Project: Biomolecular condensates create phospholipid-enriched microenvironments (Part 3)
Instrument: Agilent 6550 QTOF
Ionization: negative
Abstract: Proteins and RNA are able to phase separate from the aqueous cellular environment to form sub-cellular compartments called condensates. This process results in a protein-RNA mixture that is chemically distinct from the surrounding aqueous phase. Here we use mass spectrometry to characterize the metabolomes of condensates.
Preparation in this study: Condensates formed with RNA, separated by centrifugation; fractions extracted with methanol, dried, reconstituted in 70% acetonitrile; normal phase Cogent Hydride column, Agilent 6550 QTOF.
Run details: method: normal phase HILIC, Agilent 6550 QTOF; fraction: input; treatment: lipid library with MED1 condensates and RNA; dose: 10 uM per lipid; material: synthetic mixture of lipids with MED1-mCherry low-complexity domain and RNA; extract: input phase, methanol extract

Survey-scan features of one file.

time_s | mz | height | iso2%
1400 | 136.992 | 1.5e4 | -
1403 | 487.050 | 3.3e4 | -
1404 | 505.060 | 2.2e4 | -
1404 | 168.989 | 1.2e4 | -
1405 | 345.939 | 1.5e4 | -
1408 | 316.045 | 2.9e4 | -
1412 | 120.977 | 1.0e4 | -
1413 | 303.187 | 1.3e4 | -
1413 | 274.076 | 1.2e4 | -
1414 | 346.935 | 2.0e4 | -
1414 | 195.906 | 1.5e4 | -
1415 | 212.971 | 3.7e4 | -
1415 | 154.948 | 3.6e4 | -
1415 | 261.109 | 1.9e4 | -
1415 | 341.003 | 1.7e4 | -
1416 | 165.020 | 1.2e4 | -
1416 | 286.992 | 1.1e4 | -
1417 | 44.997 | 1.4e4 | -
1422 | 345.999 | 3.4e4 | -
1424 | 308.107 | 2.0e4 | -
1425 | 592.095 | 1.3e4 | -
1426 | 664.116 | 1.5e4 | -
1430 | 174.041 | 1.5e4 | -
1432 | 309.171 | 9.6e3 | -
1433 | 360.951 | 1.3e4 | -
1434 | 420.028 | 9.6e3 | -
1436 | 420.917 | 8.5e3 | -
1437 | 611.204 | 1.9e4 | -
1437 | 256.978 | 1.4e4 | -
1438 | 261.073 | 1.4e4 | -
1439 | 167.019 | 1.1e4 | -
1439 | 142.021 | 1.1e4 | -
1439 | 270.994 | 9.4e3 | -
1440 | 120.977 | 1.2e4 | -
1442 | 117.020 | 1.2e4 | -
1444 | 327.080 | 1.1e4 | -
1446 | 262.068 | 2.2e4 | -
1451 | 283.264 | 1.2e4 | -
1453 | 578.079 | 1.5e4 | -
1455 | 168.988 | 1.5e4 | -
1467 | 650.101 | 1.8e4 | -
1479 | 137.992 | 1.7e4 | -
1482 | 391.008 | 1.7e4 | -
1483 | 88.988 | 1.1e4 | -
1487 | 208.922 | 8.7e3 | -
1488 | 152.007 | 1.7e4 | -
1488 | 270.995 | 1.1e4 | -
1489 | 167.019 | 1.4e4 | -
1489 | 300.986 | 1.0e4 | -
1489 | 299.991 | 8.0e3 | -
1493 | 357.028 | 1.3e4 | -
1494 | 176.999 | 7.4e3 | -
1495 | 405.022 | 1.7e4 | -
1495 | 270.000 | 7.5e3 | -
1497 | 272.996 | 5.3e3 | -
1497 | 188.979 | 4.4e3 | -
1498 | 61.018 | 1.5e4 | -
1498 | 311.970 | 6.0e3 | -
1500 | 182.965 | 5.9e3 | -
1500 | 370.993 | 4.8e3 | -
1501 | 179.000 | 3.7e4 | -
1501 | 165.985 | 5.4e3 | -
1501 | 243.990 | 5.0e3 | -
1502 | 164.985 | 3.7e4 | -
1502 | 178.004 | 2.0e4 | -
1502 | 163.988 | 1.8e4 | -
1502 | 253.999 | 7.5e3 | -
1502 | 312.970 | 6.9e3 | -
1502 | 323.001 | 4.9e3 | -
1502 | 387.009 | 4.0e3 | -
1502 | 187.997 | 3.8e3 | -
1503 | 254.995 | 8.5e3 | -
1503 | 294.016 | 5.7e3 | -
1503 | 322.007 | 4.2e3 | -
1503 | 338.020 | 4.2e3 | -
1503 | 166.022 | 4.1e3 | -
1503 | 330.979 | 3.9e3 | -
1503 | 649.118 | 3.7e3 | -
1504 | 297.006 | 2.4e4 | 19
1504 | 295.011 | 1.5e4 | -
1504 | 191.020 | 1.0e4 | -
1504 | 210.989 | 9.1e3 | -
1504 | 209.993 | 8.2e3 | -
1504 | 269.006 | 7.6e3 | -
1504 | 337.014 | 4.3e3 | -
1504 | 388.005 | 4.2e3 | -
1505 | 296.009 | 2.8e4 | -
1505 | 101.061 | 1.0e4 | -
1505 | 325.985 | 6.6e3 | -
1505 | 314.006 | 5.2e3 | -
1505 | 73.030 | 4.7e3 | -
1505 | 324.995 | 4.1e3 | -
1505 | 132.013 | 3.8e3 | -
1506 | 208.993 | 3.0e4 | -
1506 | 390.035 | 8.7e3 | -
1506 | 207.001 | 8.2e3 | -
1506 | 280.985 | 4.8e3 | -
1506 | 403.011 | 4.5e3 | -
1506 | 325.034 | 3.2e3 | -
1507 | 252.998 | 3.0e4 | -
